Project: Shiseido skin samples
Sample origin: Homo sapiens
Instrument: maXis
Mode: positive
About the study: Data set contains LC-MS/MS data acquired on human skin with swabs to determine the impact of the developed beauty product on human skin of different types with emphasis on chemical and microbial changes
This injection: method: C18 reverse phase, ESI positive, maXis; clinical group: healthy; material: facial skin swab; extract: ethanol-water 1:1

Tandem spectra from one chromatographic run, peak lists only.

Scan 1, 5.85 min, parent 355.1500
103.0665;11%,135.0729;11%,226.8753;19%,275.1935;10%,293.1698;11%,296.2906;31%,319.8786;20%,322.9231;10%,337.1021;10%,337.2621;15%,340.2517;13%,353.1632;15%,355.1519;100%

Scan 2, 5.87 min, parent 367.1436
156.9498;9%,175.1312;14%,197.1767;34%,216.9122;30%,225.1478;58%,242.1477;24%,253.2067;30%,261.1745;100%,269.2366;29%,275.1322;27%,280.1028;17%,286.1797;34%,287.1960;84%,287.2727;29%,289.2166;56%,299.2503;11%,299.3264;30%,305.1990;98%,307.2639;4%,307.8891;6%,307.9544;12%,323.2224;43%,336.3562;36%,345.1909;23%,349.1437;16%,365.1341;32%,365.2299;20%,365.3542;32%

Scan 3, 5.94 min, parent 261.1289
145.0988;6%,176.1259;7%,183.0892;6%,184.0995;18%,185.1019;11%,203.9291;10%,261.1300;100%

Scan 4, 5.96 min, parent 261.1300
115.9585;6%,176.0749;5%,177.1273;6%,184.0975;23%,188.9871;1%,215.0540;7%,220.9594;5%,230.9338;7%,233.1868;6%,235.1452;5%,261.1319;100%

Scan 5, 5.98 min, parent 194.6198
133.0863;51%,152.9557;77%,158.9713;100%,173.2251;92%

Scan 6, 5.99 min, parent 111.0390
87.0029;100%,88.0239;75%,91.0273;98%,99.0103;79%,109.0333;75%

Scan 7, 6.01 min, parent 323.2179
163.1130;12%,243.1619;9%,251.0984;15%,278.1016;8%,288.2411;9%,314.1422;11%,321.2299;3%,323.2165;100%

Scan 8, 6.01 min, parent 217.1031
143.1093;6%,174.9673;9%,197.0122;8%,201.1862;8%,212.9189;7%,217.1058;100%

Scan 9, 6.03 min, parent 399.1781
133.0792;4%,142.9354;10%,184.0124;5%,223.8998;4%,246.9557;3%,251.9236;6%,279.1394;2%,296.2928;3%,317.1788;5%,319.2170;4%,328.2112;4%,335.2217;3%,357.1631;3%,381.1666;13%,385.4567;1%,389.1916;3%,399.1767;100%

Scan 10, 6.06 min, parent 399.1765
85.0338;7%,109.1007;4%,142.9406;10%,155.0849;5%,237.1164;6%,243.1600;7%,254.8761;6%,261.1739;8%,275.9156;4%,283.2661;11%,289.1602;4%,290.2826;4%,292.9081;6%,296.3002;11%,298.1706;5%,300.1985;4%,320.1871;4%,323.2209;6%,324.2278;7%,333.1907;3%,335.2065;5%,346.2140;3%,350.2336;3%,380.3144;5%,381.1645;15%,381.3027;4%,382.1790;7%,382.4397;6%,395.2195;4%,397.1926;4%,397.2167;5%,399.1779;100%

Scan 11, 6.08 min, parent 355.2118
107.0728;100%,108.9688;12%,187.0256;18%,189.0132;17%,205.0314;27%,264.2406;13%,274.8802;15%,280.1139;21%,293.0771;4%,308.2956;19%,310.8275;13%,310.9059;17%,313.0574;15%,318.8478;19%,319.1828;16%,326.9137;17%,336.3042;15%,336.8447;21%,337.1906;14%,337.2221;16%,338.2093;21%,339.8758;11%,340.3893;5%,347.0446;5%,352.9544;19%,355.2106;46%

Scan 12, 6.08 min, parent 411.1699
225.1505;53%,241.1504;41%,243.0356;36%,248.0471;34%,259.1552;43%,261.1689;27%,266.8378;29%,269.1755;69%,276.9394;28%,279.1801;23%,287.1830;30%,301.1733;21%,305.1931;25%,308.8944;24%,312.0753;23%,313.1988;34%,315.2321;28%,320.8800;20%,331.2087;37%,332.1427;29%,332.2259;26%,349.2375;65%,355.2554;29%,371.1606;34%,373.3114;25%,384.1559;19%,384.8675;29%,392.3492;24%,392.6619;32%,392.8022;30%,393.1675;20%,395.2053;23%,395.3632;20%,408.9059;35%,409.3048;33%,411.1680;100%

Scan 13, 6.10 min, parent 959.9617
89.0594;28%,253.2097;22%,313.1825;16%,341.0276;17%,385.2537;37%,418.2992;33%,446.2231;28%,461.2388;18%,525.2679;32%,529.0261;23%,529.2579;22%,592.1328;31%,610.6666;18%,629.2327;29%,635.8928;16%,657.3627;16%,675.8389;26%,684.1313;27%,730.4314;16%,733.1531;21%,734.4513;16%,746.6220;15%,769.8127;23%,771.4271;30%,802.9247;24%,823.2943;15%,824.6218;38%,825.8417;19%,843.7573;26%,893.7153;37%,913.6473;22%,930.6328;27%,956.6901;34%,957.9044;29%,958.3643;21%,959.9716;100%

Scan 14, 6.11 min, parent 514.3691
97.1020;7%,166.0561;6%,171.1117;11%,175.1262;6%,189.0440;11%,190.9889;10%,248.9392;16%,257.1375;9%,283.2009;6%,332.8530;6%,349.2256;8%,352.2607;8%,367.1404;10%,384.1990;7%,392.7494;12%,401.1817;8%,403.1720;8%,407.2697;6%,412.1287;6%,414.1269;10%,415.0657;7%,436.7985;8%,442.1490;6%,444.0080;6%,454.0000;6%,454.9290;9%,457.3231;6%,463.2441;8%,470.3268;7%,486.7292;9%,490.9691;16%,491.3008;14%,498.1408;8%,511.1962;9%,511.3260;15%,514.3724;100%

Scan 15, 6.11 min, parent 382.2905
225.1465;100%,240.1010;65%,242.9004;61%,249.0058;60%,273.1795;81%,315.2189;70%,319.2155;65%,329.8872;74%,337.2242;62%,347.1734;74%,350.7598;61%,363.2094;63%,369.8728;91%,370.0937;80%,373.2122;30%

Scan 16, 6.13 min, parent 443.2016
175.0558;3%,189.0403;3%,202.1017;3%,216.1414;3%,223.0062;3%,277.0060;4%,311.2703;3%,323.2609;3%,341.2653;4%,343.2255;2%,353.2136;3%,353.2740;3%,357.2266;2%,363.2543;10%,364.2666;2%,365.0970;3%,373.2432;3%,379.1996;4%,397.8247;2%,401.1641;3%,401.4405;4%,407.2221;4%,407.8111;3%,414.8428;5%,415.1045;3%,419.1764;13%,420.1784;2%,423.1665;4%,432.0387;5%,432.2297;4%,433.0095;4%,437.1862;15%,438.1961;4%,441.2386;3%,441.3607;3%,443.2019;100%

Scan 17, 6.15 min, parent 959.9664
187.1081;31%,189.1712;34%,193.0484;33%,215.0541;35%,218.1078;26%,230.0220;24%,265.1472;36%,303.2281;20%,329.1408;29%,355.2127;22%,374.2022;20%,439.1986;27%,526.2469;21%,567.8659;22%,568.2418;31%,582.3673;29%,609.1190;20%,629.2906;30%,641.2012;32%,674.0654;23%,721.3386;25%,729.3358;27%,775.6813;27%,802.2439;30%,809.0045;21%,810.4874;20%,830.4781;22%,864.9321;27%,865.8813;38%,880.5122;22%,896.5844;27%,901.2449;25%,905.2762;22%,926.9631;28%,945.5942;23%,959.9760;100%

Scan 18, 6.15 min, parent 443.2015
91.0525;2%,135.0748;2%,142.9350;3%,169.0246;3%,179.0251;2%,191.1272;2%,222.9724;6%,245.9890;4%,258.2480;2%,291.2153;3%,319.2073;2%,320.9478;2%,323.2509;5%,352.9691;3%,355.2097;2%,363.2511;8%,363.3135;4%,364.3161;3%,365.1441;9%,370.7013;2%,379.2977;3%,391.3714;3%,401.1599;2%,401.3869;2%,419.1755;7%,421.1879;2%,423.2849;3%,424.1642;2%,424.2031;3%,425.1998;3%,426.3254;2%,430.9854;2%,437.1889;10%,438.1803;2%,441.4579;2%,443.2054;100%

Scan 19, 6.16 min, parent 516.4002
115.0728;14%,177.1099;13%,186.9810;14%,205.1493;10%,227.2038;11%,231.0537;11%,236.9576;11%,238.9510;10%,247.0857;9%,249.1714;13%,266.8482;15%,277.0070;14%,298.1682;9%,333.1886;8%,337.2158;17%,357.0135;9%,374.2568;17%,387.2465;10%,389.0057;13%,415.1953;11%,416.1675;16%,425.9123;16%,441.4854;12%,456.3832;11%,475.1919;10%,480.9007;13%,487.2590;9%,498.4872;25%,499.2732;21%,508.2953;9%,516.4072;100%

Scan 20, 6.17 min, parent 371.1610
123.1199;10%,136.9245;24%,190.9574;6%,261.1724;9%,268.2603;13%,289.1436;10%,297.1541;8%,329.1966;10%,331.1941;5%,333.1508;6%,341.1353;6%,346.2343;10%,369.1614;19%,371.1601;100%

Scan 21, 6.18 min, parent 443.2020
89.0595;28%,93.0721;8%,133.0826;9%,189.1094;9%,195.1211;12%,202.1701;8%,224.1196;12%,227.1425;11%,278.0921;8%,324.1025;11%,329.0590;11%,334.2622;9%,363.3062;100%,363.3541;9%,364.2681;7%,364.3155;18%,365.1398;9%,374.8060;9%,379.2371;9%,383.1542;40%,386.9691;9%,401.1612;17%,402.1607;15%,410.3203;8%,412.1639;8%,419.1767;55%,420.1776;18%,425.1657;10%,437.1058;10%,437.1880;67%,438.1906;19%,439.1650;9%,441.1778;25%,441.3233;14%,441.6872;8%,443.2045;86%

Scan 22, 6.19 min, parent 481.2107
203.9344;5%,226.1545;7%,228.1416;5%,233.0679;6%,243.1639;12%,243.2647;5%,244.1712;8%,254.2410;6%,261.1724;12%,262.1686;5%,269.1745;6%,287.0225;6%,287.1860;18%,302.8665;6%,305.1912;6%,306.0398;7%,309.2768;5%,313.2046;13%,320.8797;6%,331.2240;12%,332.8767;5%,336.8813;7%,357.2232;5%,365.1727;5%,370.1737;7%,375.2337;11%,401.2234;6%,401.2578;17%,416.7343;5%,419.1613;5%,419.2628;17%,420.3345;8%,464.1476;7%,478.2746;5%,479.2476;6%,481.2115;100%

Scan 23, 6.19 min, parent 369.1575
136.9242;22%,172.9400;100%,175.1310;22%,190.9550;38%,207.1284;16%,208.9632;31%,210.9634;15%,221.0449;4%,221.0688;12%,233.1046;31%,251.9124;18%,254.0928;18%,266.9542;18%,269.1727;20%,307.2137;13%,321.1229;14%,330.8842;21%,346.2094;17%,349.1861;23%,350.1875;21%,351.1418;17%,352.1574;49%,353.1696;9%,357.8645;17%,362.9001;9%,367.1512;18%,367.1966;18%,369.1548;45%

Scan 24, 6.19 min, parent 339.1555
117.0928;31%,160.1275;34%,167.0817;8%,300.9462;40%,307.8785;24%,317.0490;18%,339.1549;100%

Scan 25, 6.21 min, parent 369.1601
136.9202;20%,157.1032;9%,173.1309;17%,173.9093;7%,174.9421;16%,190.9514;18%,192.9524;15%,217.0732;16%,254.2200;13%,284.8851;21%,321.3055;16%,322.2846;9%,324.3590;5%,327.2035;21%,329.9350;19%,345.2026;18%,349.1723;9%,351.1539;14%,351.2544;17%,357.1494;2%,357.8799;21%,359.6811;14%,369.1598;100%

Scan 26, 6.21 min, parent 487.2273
125.0814;3%,133.0884;4%,141.0515;2%,195.0601;3%,228.2017;3%,245.1384;2%,247.2298;2%,272.9498;3%,273.1908;2%,310.0298;2%,312.8811;5%,319.2195;2%,343.2240;2%,348.7894;3%,367.2824;2%,378.8716;2%,391.0797;3%,405.2385;2%,405.2756;4%,406.1780;3%,407.2789;6%,407.3351;3%,408.3799;3%,424.2527;2%,433.2634;3%,449.0670;3%,457.8065;4%,467.2419;7%,483.2198;3%,485.2157;2%,487.2315;100%

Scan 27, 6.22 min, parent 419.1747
133.0921;7%,199.0164;2%,220.9353;7%,221.0112;7%,221.1545;3%,227.1936;7%,229.2051;11%,258.9890;11%,260.8627;8%,272.8386;7%,272.8982;9%,277.0100;5%,295.0194;7%,305.0270;6%,319.9019;10%,331.3980;14%,341.2800;17%,365.1427;16%,369.1739;11%,373.3313;7%,383.1695;21%,384.1227;6%,398.8489;2%,399.8373;7%,401.1700;21%,401.2455;4%,401.3936;6%,402.1617;7%,403.1963;7%,404.8994;2%,410.8476;8%,419.1777;100%

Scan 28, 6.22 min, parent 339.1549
142.9415;31%,204.9495;5%,224.1463;15%,234.8618;9%,258.2253;4%,262.9028;11%,302.0095;4%,337.1068;11%,339.1570;100%

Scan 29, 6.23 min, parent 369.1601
129.0573;16%,136.9205;43%,154.9346;60%,174.9758;23%,190.9525;40%,196.9050;17%,208.9677;43%,225.1520;14%,232.9934;12%,245.0667;4%,247.1243;19%,269.1837;20%,275.8789;15%,281.0959;23%,285.9852;21%,289.1978;25%,296.8293;11%,302.1463;21%,312.8500;17%,331.1540;12%,333.1355;23%,351.1474;47%,367.1106;6%,367.2610;29%,369.1580;100%

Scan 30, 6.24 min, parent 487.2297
123.1236;7%,133.0862;8%,137.1288;4%,167.1044;6%,177.1118;5%,219.1541;6%,227.1991;15%,233.0531;6%,233.0769;5%,253.2164;4%,257.2509;3%,271.0186;5%,277.1022;4%,315.9454;3%,321.1332;5%,338.0233;8%,350.8243;9%,365.0884;4%,368.2919;4%,405.2856;6%,407.3334;12%,408.3238;4%,409.3341;4%,414.1725;8%,434.7639;4%,438.3100;8%,442.3065;6%,453.7855;9%,459.2616;5%,459.3018;5%,467.3016;4%,475.9102;8%,484.7702;5%,485.2271;9%,487.2268;100%

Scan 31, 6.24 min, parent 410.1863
87.0411;16%,187.9049;25%,190.9588;46%,208.9569;30%,221.1346;19%,224.1421;25%,225.0762;31%,227.2015;46%,233.0660;15%,256.0757;31%,322.3926;40%,325.8501;23%,333.1496;37%,340.1640;20%,346.8486;26%,350.8662;17%,351.1506;21%,351.3119;17%,352.0286;14%,352.1516;20%,355.2838;13%,363.1101;13%,363.2056;18%,368.9295;19%,369.1612;100%,370.1640;15%,371.1552;24%,373.1530;35%,385.7343;37%,387.1744;70%,392.1733;29%,394.9169;18%,403.1507;19%,405.1732;18%,408.2471;18%,408.3049;25%

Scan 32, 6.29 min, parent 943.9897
133.0854;4%,191.1783;3%,255.2298;4%,284.0413;6%,372.1779;4%,430.8983;4%,445.2776;4%,461.0379;5%,476.8679;3%,481.2616;10%,485.4863;3%,569.9919;7%,606.0217;5%,632.4020;3%,645.2403;7%,652.3665;4%,686.0099;5%,693.3808;3%,699.0323;4%,713.0962;3%,728.2602;7%,732.8911;6%,738.6763;4%,748.9138;4%,774.2063;3%,781.2041;4%,833.4825;4%,858.9686;3%,867.5366;3%,868.6118;4%,873.3473;3%,897.4726;5%,898.0251;3%,909.5669;3%,934.4448;4%,943.9931;100%

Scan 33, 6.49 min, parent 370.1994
106.0880;3%,123.1141;3%,138.0959;3%,144.0724;5%,149.0224;100%,150.0268;6%,157.0669;3%,167.0344;7%,174.0811;5%,233.0319;3%,233.1176;15%,234.1212;3%,263.0793;2%,268.0991;12%,269.1004;5%,299.3398;4%,306.2883;2%,307.2811;6%,331.2008;2%,347.2236;3%,350.6704;3%,355.2140;2%,355.2747;4%,366.9754;5%,368.2736;4%,368.3161;5%,368.3969;2%

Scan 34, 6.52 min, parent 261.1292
129.0519;16%,244.0787;6%,245.1012;4%,261.1320;100%

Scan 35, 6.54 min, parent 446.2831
89.0573;5%,91.0657;5%,99.1138;5%,107.0701;9%,117.0880;5%,169.1984;10%,176.0323;4%,177.1174;9%,185.1551;5%,203.1800;4%,210.1176;4%,239.1433;7%,253.2212;9%,253.9143;7%,272.0409;4%,349.1741;4%,351.7007;7%,368.8826;6%,393.2041;4%,415.7053;5%,417.1192;4%,419.2279;4%,421.2650;5%,421.7672;7%,423.2523;7%,428.1097;4%,436.2923;3%,438.2413;4%,443.2850;7%,443.3409;6%,443.7760;13%,444.7809;8%,446.2856;100%

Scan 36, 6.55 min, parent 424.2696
117.9973;6%,133.0842;13%,170.1985;6%,174.9594;6%,177.1162;8%,196.1429;7%,220.9277;6%,231.0378;6%,232.1326;10%,236.2067;8%,239.1495;4%,277.1693;7%,290.8971;5%,291.0923;5%,301.2690;4%,333.1780;7%,348.1411;7%,350.8550;5%,366.2929;4%,368.8684;6%,370.2499;7%,385.1449;7%,391.1913;7%,402.2221;8%,407.3395;8%,421.2709;6%,422.2597;14%,424.2698;100%

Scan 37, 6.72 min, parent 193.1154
138.9485;18%,174.9703;100%,176.0242;18%,185.0313;23%

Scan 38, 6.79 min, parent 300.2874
217.1925;24%,238.8705;17%,239.0902;11%,252.9109;16%,283.2550;11%,300.2856;100%

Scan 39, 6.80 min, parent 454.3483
173.1311;37%,177.1109;42%,207.1204;25%,233.0699;25%,233.1834;27%,266.8364;63%,277.0779;24%,282.2531;31%,283.1494;43%,322.8604;20%,324.3845;30%,341.1797;32%,349.0502;27%,351.7021;39%,380.1711;24%,385.1740;10%,398.1693;16%,414.3556;46%,415.1828;78%,415.4883;35%,417.2168;37%,417.8676;18%,429.3968;52%,432.0119;48%,434.2057;27%,451.1912;75%,452.1806;27%,452.2924;35%,452.3537;26%,454.3498;100%

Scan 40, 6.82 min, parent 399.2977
167.0275;4%,217.1153;2%,283.2583;14%,286.1364;18%,317.1906;5%,321.2278;13%,339.2706;40%,340.2722;16%,348.1937;8%,348.2169;15%,355.2162;12%,386.9608;3%,392.8058;5%,394.0372;15%,397.2888;21%,397.3431;9%,399.2990;100%
